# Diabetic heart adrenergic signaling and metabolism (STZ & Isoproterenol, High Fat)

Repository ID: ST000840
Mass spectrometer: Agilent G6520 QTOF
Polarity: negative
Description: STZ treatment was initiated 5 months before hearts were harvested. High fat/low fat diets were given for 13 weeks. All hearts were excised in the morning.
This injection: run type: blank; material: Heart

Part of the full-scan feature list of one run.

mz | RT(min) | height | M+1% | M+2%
1041.002 | 19.37 | 3.2e3 | - | -
356.976 | 19.38 | 3.7e3 | - | -
697.991 | 19.38 | 3.4e3 | 40 | 67
138.985 | 19.38 | 1.6e3 | - | -
701.984 | 19.38 | 1.5e3 | - | -
326.984 | 19.38 | 1.4e3 | - | -
407.260 | 19.40 | 1.4e3 | - | -
317.967 | 19.41 | 2.6e3 | - | -
331.016 | 19.41 | 2.2e3 | - | -
676.022 | 19.41 | 1.9e3 | - | -
392.929 | 19.41 | 1.9e3 | - | -
701.994 | 19.41 | 1.5e3 | - | -
74.019 | 19.41 | 1.4e3 | - | -
198.947 | 19.43 | 5.0e3 | - | -
239.987 | 19.43 | 3.1e3 | - | -
483.943 | 19.43 | 2.2e3 | - | -
71.009 | 19.43 | 1.7e3 | - | -
235.980 | 19.43 | 1.6e3 | - | -
313.955 | 19.45 | 3.1e3 | - | -
499.911 | 19.45 | 1.7e3 | - | -
245.000 | 19.50 | 1.4e3 | - | -
85.024 | 19.51 | 3.0e3 | - | -
249.994 | 19.51 | 2.0e3 | - | -
103.033 | 19.51 | 1.8e3 | - | -
327.970 | 19.53 | 3.2e3 | - | -
483.937 | 19.53 | 2.3e3 | - | -
399.946 | 19.53 | 1.7e3 | - | -
251.989 | 19.53 | 1.4e3 | - | -
129.011 | 19.55 | 2.2e3 | - | -
257.992 | 19.55 | 1.7e3 | - | -
406.958 | 19.56 | 2.2e3 | - | -
175.026 | 19.58 | 3.6e3 | - | -
239.024 | 19.58 | 1.8e3 | - | -
279.110 | 19.61 | 2.0e3 | 18 | -
354.982 | 19.61 | 1.9e3 | - | -
239.982 | 19.61 | 1.8e3 | - | -
333.009 | 19.63 | 1.7e3 | - | -
331.017 | 19.66 | 2.4e3 | - | -
352.001 | 19.66 | 1.8e3 | - | -
187.063 | 19.66 | 1.5e3 | - | -
610.031 | 19.68 | 2.3e3 | - | -
342.983 | 19.68 | 2.2e3 | - | -
96.963 | 19.68 | 1.5e3 | - | -
390.971 | 19.71 | 5.1e3 | 16 | 19
165.031 | 19.71 | 2.7e3 | - | -
333.011 | 19.71 | 1.7e3 | - | -
239.019 | 19.71 | 1.5e3 | - | -
389.968 | 19.73 | 1.4e3 | - | -
391.970 | 19.73 | 1.4e3 | - | -
282.988 | 19.75 | 4.8e3 | - | -
259.009 | 19.75 | 4.0e3 | - | -
154.941 | 19.75 | 3.3e3 | - | -
232.913 | 19.75 | 2.2e3 | - | -
433.277 | 19.75 | 1.7e3 | - | -
354.979 | 19.75 | 1.7e3 | - | -
281.986 | 19.75 | 1.3e3 | - | -
311.994 | 19.76 | 2.8e3 | - | -
360.955 | 19.76 | 2.3e3 | 24 | -
260.994 | 19.78 | 2.2e3 | - | -
228.999 | 19.78 | 2.0e3 | - | -
198.949 | 19.78 | 1.8e3 | - | -
201.013 | 19.80 | 1.9e3 | - | -
138.957 | 19.81 | 2.8e3 | - | -
307.063 | 19.83 | 1.5e3 | - | -
448.962 | 19.85 | 2.9e3 | - | -
561.901 | 19.85 | 2.4e3 | - | -
426.980 | 19.86 | 5.6e3 | 14 | -
391.023 | 19.88 | 3.6e3 | 18 | -
216.898 | 19.88 | 2.5e3 | - | -
808.941 | 19.88 | 1.8e3 | 55 | -
96.954 | 19.90 | 3.9e3 | - | -
134.907 | 19.90 | 3.7e3 | - | -
1017.927 | 19.90 | 1.4e3 | - | -
485.917 | 19.91 | 3.5e3 | - | -
479.909 | 19.91 | 2.9e3 | 22 | -
136.929 | 19.91 | 2.4e3 | - | -
359.024 | 19.91 | 2.4e3 | - | -
330.878 | 19.91 | 2.0e3 | - | -
174.928 | 19.93 | 4.0e3 | - | -
351.999 | 19.93 | 1.4e3 | - | -
254.898 | 19.95 | 2.1e3 | - | -
411.002 | 19.96 | 4.0e3 | 27 | -
253.902 | 19.96 | 1.8e3 | - | -
501.891 | 20.00 | 2.0e3 | - | -
432.984 | 20.00 | 2.0e3 | - | -
680.022 | 20.06 | 3.0e3 | - | -
305.021 | 20.06 | 1.5e3 | - | -
223.045 | 20.06 | 1.5e3 | - | -
356.971 | 20.11 | 2.0e3 | - | -
342.982 | 20.13 | 1.8e3 | - | -
255.003 | 20.13 | 1.6e3 | - | -
336.884 | 20.16 | 1.4e3 | 31 | -
246.979 | 20.18 | 2.2e3 | - | -
287.940 | 20.21 | 5.0e3 | - | -
272.994 | 20.21 | 3.5e3 | - | -
348.902 | 20.21 | 2.5e3 | 27 | -
197.947 | 20.21 | 2.2e3 | - | -
192.951 | 20.21 | 1.6e3 | - | -
444.887 | 20.21 | 1.4e3 | - | -
270.927 | 20.23 | 4.0e3 | 17 | -
210.960 | 20.24 | 2.0e3 | - | -
158.019 | 20.24 | 1.7e3 | - | -
390.984 | 20.24 | 1.5e3 | - | -
258.908 | 20.28 | 2.8e3 | - | -
172.820 | 20.33 | 3.0e3 | - | -
208.923 | 20.34 | 1.8e3 | - | -
170.823 | 20.36 | 3.6e3 | - | -
286.898 | 20.36 | 1.9e3 | - | -
154.939 | 20.38 | 4.9e3 | - | -
352.984 | 20.38 | 3.9e3 | - | -
394.951 | 20.38 | 2.1e3 | - | -
168.826 | 20.38 | 1.9e3 | - | -
354.980 | 20.39 | 2.1e3 | - | -
356.976 | 20.39 | 1.7e3 | - | -
122.017 | 20.41 | 2.9e3 | - | -
247.081 | 20.44 | 3.0e3 | - | -
159.104 | 20.44 | 2.2e3 | - | -
383.036 | 20.44 | 2.1e3 | - | -
273.058 | 20.44 | 1.9e3 | - | -
368.014 | 20.44 | 1.8e3 | - | -
256.967 | 20.46 | 4.4e3 | - | -
360.057 | 20.46 | 3.6e3 | - | -
706.060 | 20.46 | 1.9e3 | - | -
157.090 | 20.46 | 1.3e3 | - | -
459.031 | 20.48 | 2.8e3 | - | -
333.022 | 20.48 | 1.8e3 | - | -
481.012 | 20.48 | 1.7e3 | - | -
448.969 | 20.48 | 1.6e3 | - | -
114.996 | 20.48 | 1.5e3 | - | -
426.989 | 20.49 | 2.1e3 | - | -
442.967 | 20.51 | 1.7e3 | - | -
176.926 | 20.53 | 4.1e3 | - | -
352.843 | 20.53 | 1.4e3 | - | -
118.944 | 20.54 | 3.0e3 | - | -
232.892 | 20.54 | 2.9e3 | - | -
314.882 | 20.54 | 2.6e3 | - | -
113.930 | 20.54 | 2.3e3 | - | -
599.872 | 20.54 | 1.4e3 | 20 | -
258.905 | 20.54 | 1.4e3 | - | -
681.870 | 20.54 | 1.4e3 | - | -
1033.904 | 20.56 | 5.8e3 | 24 | 20
411.012 | 20.56 | 4.0e3 | - | -
479.918 | 20.56 | 3.5e3 | - | -
121.022 | 20.56 | 2.0e3 | - | -
501.906 | 20.56 | 1.9e3 | - | -
194.936 | 20.56 | 1.8e3 | - | -
220.888 | 20.56 | 1.7e3 | - | -
78.953 | 20.59 | 4.7e3 | - | -
336.872 | 20.59 | 2.9e3 | 13 | -
583.899 | 20.59 | 2.2e3 | - | -
96.963 | 20.59 | 2.0e3 | - | -
577.891 | 20.59 | 1.7e3 | - | -
165.010 | 20.59 | 1.4e3 | - | -
561.918 | 20.61 | 5.4e3 | - | -
156.925 | 20.63 | 1.3e3 | - | -
236.890 | 20.64 | 4.2e3 | - | -
254.901 | 20.66 | 2.0e3 | - | -
178.956 | 20.66 | 1.5e3 | - | -
158.931 | 20.66 | 1.4e3 | - | -
389.034 | 20.67 | 2.1e3 | - | -
615.079 | 20.67 | 1.8e3 | 39 | -
490.963 | 20.67 | 1.8e3 | - | -
296.860 | 20.67 | 1.5e3 | - | -
430.998 | 20.69 | 4.7e3 | 20 | 44
333.024 | 20.69 | 3.9e3 | - | -
159.104 | 20.72 | 3.5e3 | - | -
256.013 | 20.72 | 2.2e3 | - | -
247.081 | 20.74 | 5.2e3 | 13 | -
215.056 | 20.74 | 1.5e3 | - | -
485.926 | 20.77 | 3.0e3 | - | -
273.059 | 20.77 | 2.9e3 | - | -
234.902 | 20.79 | 4.1e3 | - | -
345.995 | 20.79 | 3.4e3 | - | -
157.089 | 20.79 | 2.0e3 | - | -
203.092 | 20.79 | 1.9e3 | - | -
252.909 | 20.79 | 1.5e3 | - | -
187.063 | 20.81 | 1.5e3 | - | -
294.869 | 20.86 | 1.6e3 | - | -
246.980 | 20.87 | 2.7e3 | - | -
252.912 | 20.87 | 1.5e3 | - | -
241.130 | 20.87 | 1.3e3 | - | -
312.878 | 20.89 | 2.1e3 | - | -
198.940 | 20.89 | 1.5e3 | - | -
383.964 | 20.92 | 1.7e3 | 26 | -
342.983 | 20.94 | 2.9e3 | - | -
298.993 | 20.94 | 1.5e3 | - | -
359.064 | 20.94 | 1.4e3 | - | -
505.191 | 20.96 | 2.7e3 | - | -
405.963 | 20.99 | 1.7e3 | 25 | -
176.889 | 21.01 | 1.4e3 | - | -
366.974 | 21.02 | 3.3e3 | - | -
407.263 | 21.02 | 1.7e3 | - | -
300.000 | 21.02 | 1.5e3 | - | -
259.015 | 21.06 | 1.6e3 | - | -
181.040 | 21.06 | 1.5e3 | - | -
246.980 | 21.12 | 3.0e3 | - | -
174.943 | 21.24 | 1.6e3 | - | -
210.917 | 21.26 | 1.4e3 | - | -
286.898 | 21.27 | 4.4e3 | 18 | 55
508.207 | 21.27 | 2.7e3 | - | -
292.878 | 21.30 | 2.3e3 | - | -
196.894 | 21.30 | 1.4e3 | - | -
407.264 | 21.32 | 1.6e3 | - | -
210.920 | 21.32 | 1.6e3 | - | -
208.923 | 21.34 | 2.7e3 | - | -
174.818 | 21.35 | 3.3e3 | - | -
233.912 | 21.37 | 2.9e3 | - | -
138.933 | 21.37 | 1.6e3 | - | -
172.821 | 21.39 | 6.0e3 | - | -
168.826 | 21.39 | 4.7e3 | - | -
136.928 | 21.39 | 2.8e3 | - | -
261.062 | 21.39 | 1.5e3 | - | -
356.978 | 21.44 | 1.4e3 | - | -
362.036 | 21.47 | 2.7e3 | - | -
178.885 | 21.47 | 1.5e3 | - | -
192.901 | 21.49 | 3.4e3 | - | -
159.883 | 21.49 | 3.2e3 | - | -
132.892 | 21.49 | 2.1e3 | - | -
117.922 | 21.49 | 1.6e3 | - | -
369.005 | 21.50 | 3.3e3 | 15 | -
350.844 | 21.52 | 5.4e3 | - | -
270.876 | 21.52 | 1.9e3 | - | -
137.883 | 21.52 | 1.4e3 | - | -
192.900 | 21.54 | 3.7e3 | - | -
352.842 | 21.55 | 1.5e3 | 23 | -
351.845 | 21.57 | 1.8e3 | - | -
303.071 | 21.62 | 1.4e3 | - | -
636.073 | 21.67 | 1.5e3 | 29 | -
352.988 | 21.69 | 2.0e3 | - | -
390.991 | 21.82 | 3.8e3 | - | -
274.063 | 21.82 | 1.4e3 | - | -
157.089 | 21.89 | 5.1e3 | - | -
187.062 | 21.89 | 4.9e3 | - | -
372.986 | 21.89 | 2.2e3 | - | -
357.012 | 21.90 | 2.9e3 | - | -
145.089 | 21.90 | 2.2e3 | - | -
189.077 | 21.90 | 1.8e3 | - | -
201.077 | 21.90 | 1.8e3 | - | -
233.064 | 21.94 | 2.1e3 | - | -
114.048 | 21.94 | 1.5e3 | - | -
269.061 | 21.94 | 1.5e3 | - | -
621.104 | 21.97 | 3.6e3 | 24 | -
665.067 | 21.97 | 1.4e3 | - | -
203.092 | 21.98 | 4.9e3 | - | -
627.113 | 21.98 | 4.7e3 | 33 | -
643.085 | 21.98 | 3.2e3 | 24 | -
315.048 | 21.98 | 1.9e3 | - | -
143.074 | 22.00 | 2.6e3 | - | -
225.073 | 22.00 | 1.9e3 | - | -
649.095 | 22.02 | 1.7e3 | - | -
294.078 | 22.02 | 1.7e3 | - | -
331.025 | 22.07 | 1.7e3 | - | -
215.056 | 22.08 | 3.2e3 | 12 | -
208.923 | 22.35 | 3.1e3 | - | -
288.896 | 22.35 | 2.9e3 | - | -
364.873 | 22.35 | 1.4e3 | - | -
286.898 | 22.37 | 5.3e3 | - | -
292.878 | 22.37 | 2.8e3 | - | -
210.919 | 22.37 | 2.1e3 | - | -
310.887 | 22.37 | 1.7e3 | 31 | -
214.902 | 22.37 | 1.4e3 | - | -
233.912 | 22.38 | 3.0e3 | - | -
234.910 | 22.38 | 2.6e3 | - | -
145.006 | 22.40 | 2.1e3 | - | -
187.014 | 22.42 | 1.4e3 | - | -
117.011 | 22.45 | 2.8e3 | - | -
154.986 | 22.45 | 2.7e3 | - | -
295.982 | 22.48 | 3.9e3 | - | -
766.807 | 22.52 | 2.5e3 | 81 | -
67.014 | 22.53 | 2.0e3 | - | -
270.946 | 22.55 | 1.9e3 | - | -
371.958 | 22.57 | 6.1e3 | - | -
228.963 | 22.57 | 2.0e3 | - | -
234.971 | 22.57 | 1.6e3 | - | -
169.001 | 22.57 | 1.4e3 | - | -
405.011 | 22.58 | 3.4e3 | 19 | -
116.018 | 22.58 | 2.0e3 | - | -
248.965 | 22.58 | 1.9e3 | - | -
426.994 | 22.58 | 1.4e3 | - | -
411.060 | 22.60 | 3.7e3 | 23 | 15
147.021 | 22.61 | 4.7e3 | - | -
296.980 | 22.61 | 2.3e3 | - | -
87.003 | 22.63 | 4.5e3 | - | -
450.930 | 22.66 | 3.4e3 | - | -
425.074 | 22.66 | 1.7e3 | - | -
184.975 | 22.75 | 3.1e3 | - | -
206.956 | 22.75 | 2.1e3 | - | -
198.944 | 22.78 | 1.8e3 | - | -
238.975 | 22.95 | 2.0e3 | - | -
371.957 | 22.98 | 1.5e3 | - | -
194.904 | 23.05 | 2.4e3 | - | -
214.902 | 23.11 | 1.7e3 | - | -
214.905 | 23.13 | 1.5e3 | - | -
272.869 | 23.18 | 1.6e3 | - | -
174.944 | 23.23 | 1.6e3 | - | -
324.921 | 23.23 | 1.5e3 | - | -
696.745 | 23.25 | 3.1e3 | 76 | -
168.971 | 23.25 | 1.9e3 | - | -
78.954 | 23.25 | 1.5e3 | - | -
204.902 | 23.31 | 1.4e3 | - | -
198.942 | 23.36 | 1.6e3 | - | -
210.917 | 23.38 | 1.7e3 | - | -
188.928 | 23.38 | 1.5e3 | - | -
196.893 | 23.46 | 1.8e3 | - | -
234.910 | 23.56 | 3.2e3 | - | -
287.897 | 23.56 | 1.4e3 | - | -
312.891 | 23.84 | 1.6e3 | - | -
310.887 | 23.91 | 2.2e3 | 27 | -
210.919 | 23.92 | 1.8e3 | - | -
262.992 | 24.07 | 1.4e3 | - | -
447.984 | 24.09 | 1.8e3 | - | -
341.983 | 24.11 | 1.6e3 | - | -
299.991 | 24.17 | 2.3e3 | - | -
344.987 | 24.21 | 5.8e3 | - | -
320.048 | 24.22 | 3.4e3 | 16 | -
302.037 | 24.24 | 3.0e3 | - | -
174.945 | 24.29 | 1.7e3 | - | -
194.921 | 24.37 | 1.8e3 | - | -
344.983 | 24.39 | 3.8e3 | - | -
214.903 | 24.39 | 2.1e3 | 16 | -
257.911 | 24.41 | 1.5e3 | - | -
257.914 | 24.49 | 1.5e3 | - | -
312.894 | 24.64 | 1.5e3 | - | -
364.873 | 24.69 | 1.9e3 | - | -
341.984 | 24.74 | 1.5e3 | - | -
194.920 | 24.80 | 1.6e3 | - | -
965.967 | 24.84 | 1.7e3 | - | -
312.892 | 24.87 | 2.0e3 | - | -
262.992 | 24.89 | 1.4e3 | - | -
194.923 | 24.95 | 1.7e3 | - | -
136.928 | 25.10 | 3.8e3 | - | -
274.867 | 25.20 | 1.4e3 | - | -
283.250 | 25.40 | 1.7e3 | - | -
194.915 | 25.47 | 1.8e3 | - | -
292.877 | 25.48 | 4.3e3 | - | -
262.990 | 25.57 | 1.8e3 | - | -
156.938 | 25.63 | 1.5e3 | - | -
194.920 | 25.83 | 2.1e3 | - | -
173.947 | 25.85 | 2.0e3 | - | -
116.955 | 25.90 | 2.3e3 | - | -
196.893 | 25.98 | 1.7e3 | - | -
335.886 | 26.03 | 1.4e3 | - | -
257.911 | 26.05 | 1.8e3 | - | -
396.847 | 26.10 | 2.3e3 | - | -
198.941 | 26.15 | 1.9e3 | - | -
336.883 | 26.16 | 4.6e3 | - | -
198.944 | 26.20 | 2.0e3 | - | -
312.892 | 26.26 | 1.9e3 | - | -
262.991 | 26.28 | 1.4e3 | - | -
259.908 | 26.36 | 1.4e3 | - | -
262.992 | 26.41 | 1.8e3 | - | -
194.895 | 26.46 | 2.0e3 | - | -
272.870 | 26.48 | 1.5e3 | 27 | -
233.912 | 26.51 | 3.8e3 | - | -
258.978 | 26.53 | 5.1e3 | 15 | -
155.937 | 26.53 | 1.4e3 | - | -
288.895 | 26.54 | 3.8e3 | 18 | -
179.023 | 26.54 | 1.6e3 | - | -
294.978 | 26.54 | 1.3e3 | - | -
234.910 | 26.56 | 3.8e3 | - | -
432.245 | 26.58 | 1.5e3 | - | -
210.919 | 26.61 | 2.4e3 | - | -
487.261 | 26.61 | 1.6e3 | - | -
194.923 | 26.63 | 1.5e3 | - | -
591.307 | 26.63 | 1.4e3 | - | -
208.923 | 26.64 | 4.5e3 | - | -
601.298 | 26.66 | 4.2e3 | 39 | 21
194.896 | 26.66 | 2.4e3 | - | -
673.338 | 26.69 | 1.5e3 | - | -
487.267 | 26.71 | 1.8e3 | - | -
617.326 | 26.71 | 1.6e3 | - | -
607.356 | 26.71 | 1.6e3 | - | -
287.898 | 26.71 | 1.5e3 | - | -
461.262 | 26.73 | 1.8e3 | - | -
699.354 | 26.73 | 1.7e3 | - | -
291.071 | 26.73 | 1.5e3 | - | -
433.274 | 26.74 | 3.2e3 | - | -
157.113 | 26.76 | 2.0e3 | - | -
447.258 | 26.79 | 1.5e3 | - | -
487.259 | 26.81 | 1.5e3 | - | -
407.260 | 26.83 | 2.1e3 | - | -
344.982 | 26.84 | 1.7e3 | - | -
519.346 | 26.89 | 1.7e3 | - | -
399.034 | 26.91 | 2.9e3 | 32 | 50
171.128 | 26.91 | 1.7e3 | - | -
194.904 | 26.93 | 1.8e3 | - | -
344.979 | 26.93 | 1.6e3 | - | -
409.218 | 26.94 | 4.5e3 | 26 | -
248.960 | 26.99 | 5.4e3 | - | -
435.238 | 26.99 | 3.3e3 | - | -
521.364 | 26.99 | 1.9e3 | 45 | -
330.963 | 26.99 | 1.5e3 | - | -
380.960 | 27.01 | 2.5e3 | - | -
430.954 | 27.03 | 3.6e3 | - | -
494.949 | 27.04 | 1.9e3 | - | -
577.459 | 27.06 | 3.0e3 | - | -
579.471 | 27.06 | 1.4e3 | - | -
480.951 | 27.08 | 2.2e3 | - | -
292.878 | 27.08 | 1.8e3 | - | -
199.157 | 27.09 | 1.5e3 | - | -
